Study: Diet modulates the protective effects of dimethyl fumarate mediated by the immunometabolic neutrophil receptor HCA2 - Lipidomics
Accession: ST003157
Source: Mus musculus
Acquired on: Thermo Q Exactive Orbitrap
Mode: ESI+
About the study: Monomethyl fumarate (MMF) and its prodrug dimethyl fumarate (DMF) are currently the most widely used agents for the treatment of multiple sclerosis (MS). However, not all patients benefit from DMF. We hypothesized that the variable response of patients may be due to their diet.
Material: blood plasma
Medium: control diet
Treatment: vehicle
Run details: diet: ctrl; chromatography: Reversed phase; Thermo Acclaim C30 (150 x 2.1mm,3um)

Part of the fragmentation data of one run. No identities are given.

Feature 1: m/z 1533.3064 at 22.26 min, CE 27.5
abundant	106.8149, 146.1475, 146.4973, 152.4969, 180.1283, 520.7519, 603.5334, 621.9477, 693.9255, 997.5986

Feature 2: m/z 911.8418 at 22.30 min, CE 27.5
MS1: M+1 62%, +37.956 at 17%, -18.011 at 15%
abundant	911.8444
less abundant	91.9518
low abundance	85.1016, 888.0209

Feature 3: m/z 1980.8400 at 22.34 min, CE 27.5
abundant	307.2614, 675.6073
less abundant	369.3534, 676.6105
low abundance	161.1333, 307.2916, 308.2663, 348.2932, 370.3563, 371.3596, 422.6824, 674.5966, 716.6356, 753.9057, 778.3423, 925.0995, 1446.2966, 1620.5165

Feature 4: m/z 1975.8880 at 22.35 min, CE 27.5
abundant	369.3526
less abundant	147.1172, 161.1329, 370.3558
low abundance	149.1326, 175.1487, 189.1640, 203.1803, 205.1958, 215.1800, 219.2112, 233.2270, 243.2109, 247.2427, 257.2276, 259.2428, 273.2589, 287.2741

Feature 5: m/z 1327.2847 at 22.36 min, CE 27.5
abundant	91.9482, 91.9544, 147.1177, 305.2464, 307.2611, 369.3523, 370.3561, 371.3603, 673.5876, 674.5878, 675.6016
less abundant	257.1187, 581.5842, 760.1670

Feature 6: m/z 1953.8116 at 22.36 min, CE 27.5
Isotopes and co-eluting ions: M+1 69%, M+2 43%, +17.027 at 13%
abundant	277.7639, 456.5553, 675.6107, 807.3745, 1537.2195, 1540.7769
less abundant	142.1884, 294.0481

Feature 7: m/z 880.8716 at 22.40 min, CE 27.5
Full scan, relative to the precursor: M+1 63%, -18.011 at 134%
abundant	71.0858, 85.1014, 91.9541
less abundant	67.9374, 174.7877, 278.1074, 299.1691, 375.3705

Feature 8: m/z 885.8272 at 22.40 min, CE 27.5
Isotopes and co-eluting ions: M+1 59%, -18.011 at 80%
abundant	91.9482, 91.9542, 100.4232, 105.6496
less abundant	78.6089

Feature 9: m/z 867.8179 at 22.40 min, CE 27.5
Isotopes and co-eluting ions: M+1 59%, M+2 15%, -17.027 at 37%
abundant	91.9521, 867.8183
less abundant	103.8622, 105.0654, 118.9828, 134.1222, 145.8545, 530.4895, 657.7695

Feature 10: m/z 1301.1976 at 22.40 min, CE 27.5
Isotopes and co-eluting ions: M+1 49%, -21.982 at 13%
abundant	91.9521
less abundant	91.9471, 115.8892, 135.8935, 306.2055, 317.3867, 445.9322

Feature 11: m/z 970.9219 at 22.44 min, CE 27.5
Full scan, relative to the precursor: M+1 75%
abundant	71.0862, 85.1017, 91.9485, 91.9548, 290.8421, 649.6518
less abundant	100.9097, 129.1641, 136.1151, 234.9402, 265.1547, 276.0419, 655.9515

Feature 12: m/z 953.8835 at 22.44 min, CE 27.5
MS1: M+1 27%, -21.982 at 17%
abundant	953.8907
less abundant	71.0857, 88.0422, 91.9501, 133.0313, 279.0492, 359.4066, 655.2760, 745.5313
low abundance	85.1017, 234.7780, 264.7092, 289.8606, 366.4267

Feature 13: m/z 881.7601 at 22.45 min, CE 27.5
abundant	91.9500, 881.7631
less abundant	71.0859, 76.9636, 402.8186, 623.9676, 752.1426, 858.9120

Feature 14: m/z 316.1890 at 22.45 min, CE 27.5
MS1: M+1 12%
abundant	316.1892
less abundant	91.9509
low abundance	105.1392, 209.0002

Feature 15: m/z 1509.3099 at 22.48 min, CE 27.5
abundant	167.1899, 321.4538, 374.5917, 449.0542, 1102.5100, 1424.3102

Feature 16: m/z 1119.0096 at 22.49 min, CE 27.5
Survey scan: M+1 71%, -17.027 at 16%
abundant	91.9508
less abundant	91.9560, 203.7908, 261.2331, 276.8558, 359.2947, 632.0803, 742.9792

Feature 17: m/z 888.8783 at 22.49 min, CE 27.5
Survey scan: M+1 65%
abundant	83.0861, 91.9509, 97.1019, 401.2423, 589.5195, 783.1302
less abundant	65.8998

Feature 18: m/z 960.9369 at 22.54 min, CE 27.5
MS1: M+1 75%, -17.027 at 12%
abundant	71.0858, 85.1013, 91.9516
less abundant	69.0699, 144.9758, 434.0829

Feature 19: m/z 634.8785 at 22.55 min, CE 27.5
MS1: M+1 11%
abundant	91.9480, 91.9535
less abundant	162.8203, 250.0995, 326.2693, 330.3819

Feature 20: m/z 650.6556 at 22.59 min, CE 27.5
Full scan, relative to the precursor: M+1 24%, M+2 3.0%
abundant	57.0339, 57.0703, 71.0857, 85.1014, 91.9529
less abundant	72.0891, 325.9994

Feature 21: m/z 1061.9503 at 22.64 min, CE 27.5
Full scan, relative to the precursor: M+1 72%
abundant	1061.9475
less abundant	91.9486, 91.9546, 91.9632, 353.7029, 738.2750, 979.5390

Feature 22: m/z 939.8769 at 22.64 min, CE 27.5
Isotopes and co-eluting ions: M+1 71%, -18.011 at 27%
abundant	91.9537, 939.8729
less abundant	91.9477, 140.9688, 505.4349, 720.4522, 932.8111
low abundance	68.0669

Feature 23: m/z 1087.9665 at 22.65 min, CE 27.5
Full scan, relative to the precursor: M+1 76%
abundant	91.9510, 1087.9591
less abundant	87.0827, 198.9310, 273.8741, 538.4901, 808.6312, 832.3091

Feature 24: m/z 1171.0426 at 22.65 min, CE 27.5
abundant	91.9484, 91.9535, 129.8799, 192.1376, 312.6859, 313.7180, 433.9305, 689.2180, 971.8259

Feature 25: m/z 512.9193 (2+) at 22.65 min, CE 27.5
abundant	91.9523, 464.7682, 741.6814
less abundant	74.2934, 76.6122, 76.6782, 86.1725, 123.5300, 197.3366, 222.7874, 232.4832, 268.7696, 469.9303, 605.0942, 992.8198

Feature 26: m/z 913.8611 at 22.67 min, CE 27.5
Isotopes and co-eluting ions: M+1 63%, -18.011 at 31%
abundant	91.9514, 913.8595
less abundant	515.2615, 688.6625
low abundance	74.0017, 117.0677, 177.9599, 235.0221

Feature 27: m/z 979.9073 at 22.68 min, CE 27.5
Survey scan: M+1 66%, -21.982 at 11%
abundant	979.9045
less abundant	71.0859, 81.0702, 83.0857, 85.1015, 91.9535, 95.0860, 109.1015, 678.6451, 706.6769
low abundance	111.1173

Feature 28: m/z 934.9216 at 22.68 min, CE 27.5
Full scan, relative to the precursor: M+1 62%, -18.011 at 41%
abundant	85.1021, 91.9525, 240.9672, 444.7919, 760.9045
less abundant	130.1579, 274.9795, 301.7613

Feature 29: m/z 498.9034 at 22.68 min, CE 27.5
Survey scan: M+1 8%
abundant	91.9517, 158.9652, 257.0213, 290.7905, 334.0450
less abundant	207.1039

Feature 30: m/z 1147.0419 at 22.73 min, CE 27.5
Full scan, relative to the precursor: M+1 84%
abundant	91.9516
less abundant	222.1806, 411.2341, 526.3157, 611.1118

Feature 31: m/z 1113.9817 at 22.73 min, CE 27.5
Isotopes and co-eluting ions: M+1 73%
abundant	91.9504, 1113.9904
less abundant	80.9739, 551.7598, 644.6962

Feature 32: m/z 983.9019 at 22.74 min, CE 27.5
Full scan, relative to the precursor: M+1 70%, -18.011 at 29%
abundant	91.9514, 983.8944
less abundant	299.9817, 355.0961, 487.2969, 498.0536, 727.0151, 779.6067, 848.0074

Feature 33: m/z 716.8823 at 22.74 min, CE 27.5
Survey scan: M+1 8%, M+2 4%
abundant	91.9494, 226.9524, 240.9685
less abundant	78.0325, 198.9292, 360.0139, 585.2860, 683.8756

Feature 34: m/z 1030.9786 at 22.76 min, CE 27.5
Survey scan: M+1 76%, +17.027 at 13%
abundant	91.9477, 91.9541, 95.0858, 109.1015
less abundant	81.0705, 387.9156, 653.2845, 733.7036

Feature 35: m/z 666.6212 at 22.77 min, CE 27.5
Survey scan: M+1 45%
abundant	91.9525
less abundant	202.1130, 207.0445, 231.1851, 484.8113

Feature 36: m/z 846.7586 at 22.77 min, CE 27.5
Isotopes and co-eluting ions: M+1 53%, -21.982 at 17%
abundant	91.9538, 436.9872, 575.5020
less abundant	74.0326, 81.0704, 236.1336, 236.1611, 297.8140, 343.7857

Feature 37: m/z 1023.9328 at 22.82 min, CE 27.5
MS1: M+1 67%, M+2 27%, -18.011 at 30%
abundant	1023.9199
less abundant	91.9488, 91.9538, 95.9869, 153.1723, 215.0864, 241.2377, 446.7766, 447.2163, 1020.4375

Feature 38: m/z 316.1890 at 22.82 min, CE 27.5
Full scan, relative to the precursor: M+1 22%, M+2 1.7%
abundant	316.1893
low abundance	51.4371, 55.6856, 58.2081, 62.1991, 87.3745, 91.9496, 96.3510, 165.8390, 167.7005

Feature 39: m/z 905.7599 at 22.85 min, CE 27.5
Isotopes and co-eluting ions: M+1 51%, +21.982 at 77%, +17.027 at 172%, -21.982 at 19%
abundant	71.0858, 83.0859, 91.9485, 91.9545, 905.7468
less abundant	69.8910, 85.1017, 124.8623, 153.0685, 239.9420, 275.7152

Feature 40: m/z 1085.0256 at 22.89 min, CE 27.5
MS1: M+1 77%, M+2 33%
abundant	81.0703, 91.9537, 97.1016, 109.1019, 121.9311, 135.1178, 166.1184, 336.2002, 575.5070, 617.3508, 785.7374, 787.7387, 981.1348

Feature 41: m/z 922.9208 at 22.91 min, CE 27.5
abundant	69.0704, 71.0859, 81.0702, 85.1013, 91.9485, 91.9542, 95.0856, 121.1020, 133.1015, 256.8201, 440.9380

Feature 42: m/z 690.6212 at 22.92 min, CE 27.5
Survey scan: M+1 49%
abundant	91.9525
less abundant	79.0226, 130.0934, 176.0637, 279.1073, 460.2731, 619.0049

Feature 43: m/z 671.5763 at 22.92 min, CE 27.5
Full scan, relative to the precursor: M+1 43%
abundant	91.9498
less abundant	179.8982, 197.1688, 303.2299

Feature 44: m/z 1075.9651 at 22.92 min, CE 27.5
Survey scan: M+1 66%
abundant	91.9490, 1075.9701
less abundant	93.1053, 199.1189, 478.6655, 674.6069, 720.2297, 822.5338

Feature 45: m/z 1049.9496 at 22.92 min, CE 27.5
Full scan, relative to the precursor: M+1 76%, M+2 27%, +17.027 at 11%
abundant	91.9511
less abundant	126.0798, 127.8253, 236.1413, 351.9729, 479.4515, 522.6370

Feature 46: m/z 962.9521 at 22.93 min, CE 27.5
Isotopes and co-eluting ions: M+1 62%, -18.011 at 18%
abundant	71.0860, 91.9473, 91.9531
less abundant	69.0702, 79.9164, 90.9403, 226.7676, 357.3551, 372.1317, 514.1850, 575.3625, 627.9299, 740.5003

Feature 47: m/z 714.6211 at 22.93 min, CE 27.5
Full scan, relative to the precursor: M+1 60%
abundant	91.9520
less abundant	185.9408, 336.3315, 440.7816, 610.6965

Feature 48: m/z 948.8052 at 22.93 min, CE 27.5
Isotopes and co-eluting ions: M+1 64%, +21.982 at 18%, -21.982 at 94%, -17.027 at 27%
abundant	91.9522
less abundant	71.0856, 165.0885, 167.1028, 643.0652, 653.7787, 708.3679, 788.7884, 855.6246

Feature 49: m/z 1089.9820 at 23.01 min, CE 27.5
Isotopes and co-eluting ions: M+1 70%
abundant	91.9518, 1089.9850
less abundant	79.9712, 123.1047, 144.8798, 154.0139, 411.1133, 546.5980, 833.7256, 953.1022

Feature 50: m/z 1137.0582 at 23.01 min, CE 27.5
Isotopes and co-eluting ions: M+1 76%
abundant	91.9475, 91.9537, 832.1626, 839.7801
less abundant	83.0858, 91.9114, 260.0802, 270.3401, 344.6574, 779.3716, 1084.4458

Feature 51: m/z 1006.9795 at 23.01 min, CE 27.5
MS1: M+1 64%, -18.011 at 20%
abundant	71.0860, 91.9532, 411.4455, 733.7075
less abundant	81.0702, 97.1017, 109.1009, 168.8639, 176.8414, 493.8696, 513.4788

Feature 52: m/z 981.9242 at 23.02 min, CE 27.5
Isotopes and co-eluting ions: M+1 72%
abundant	981.9255
less abundant	91.9513, 694.8135
low abundance	130.9245, 719.3682

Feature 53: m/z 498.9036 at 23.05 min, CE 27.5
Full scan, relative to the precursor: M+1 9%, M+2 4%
abundant	58.9940, 90.9766, 91.9493, 91.9542, 297.1823, 417.1864

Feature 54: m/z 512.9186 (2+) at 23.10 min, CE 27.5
abundant	91.9511, 162.9451, 381.5004, 421.0213, 957.9520, 997.8270
less abundant	74.8772, 85.4436, 99.4863, 128.8785, 184.9271, 214.7475, 217.2352, 239.7656, 301.4793

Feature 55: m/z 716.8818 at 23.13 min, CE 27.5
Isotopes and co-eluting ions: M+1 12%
abundant	91.9525, 240.9684
less abundant	83.9395, 111.0251, 211.8349, 226.9532, 251.1208, 437.4077, 644.0511

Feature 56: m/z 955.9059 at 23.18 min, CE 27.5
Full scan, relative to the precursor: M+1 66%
abundant	955.9106
less abundant	91.9506
low abundance	85.0130, 108.0418

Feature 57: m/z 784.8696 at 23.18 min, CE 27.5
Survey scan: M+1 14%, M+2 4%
abundant	91.9528, 184.0742, 226.9525
less abundant	65.9861, 91.9478, 151.9002, 240.9680, 375.0648, 553.1016

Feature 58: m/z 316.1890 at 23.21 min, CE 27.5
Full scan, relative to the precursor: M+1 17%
abundant	316.1893
low abundance	59.0118, 91.9487, 91.9536, 155.8307, 183.1167, 219.7710, 256.2652, 259.1215, 272.2093, 312.8245

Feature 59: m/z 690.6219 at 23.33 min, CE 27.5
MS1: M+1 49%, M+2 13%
abundant	91.9522, 567.2941
less abundant	65.9918, 66.0338, 67.9923, 70.9894, 112.9271, 400.4873, 672.4024

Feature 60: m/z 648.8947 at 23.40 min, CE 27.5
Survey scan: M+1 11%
abundant	91.9536
less abundant	105.0020, 190.0662, 240.9669, 283.3063, 474.2367
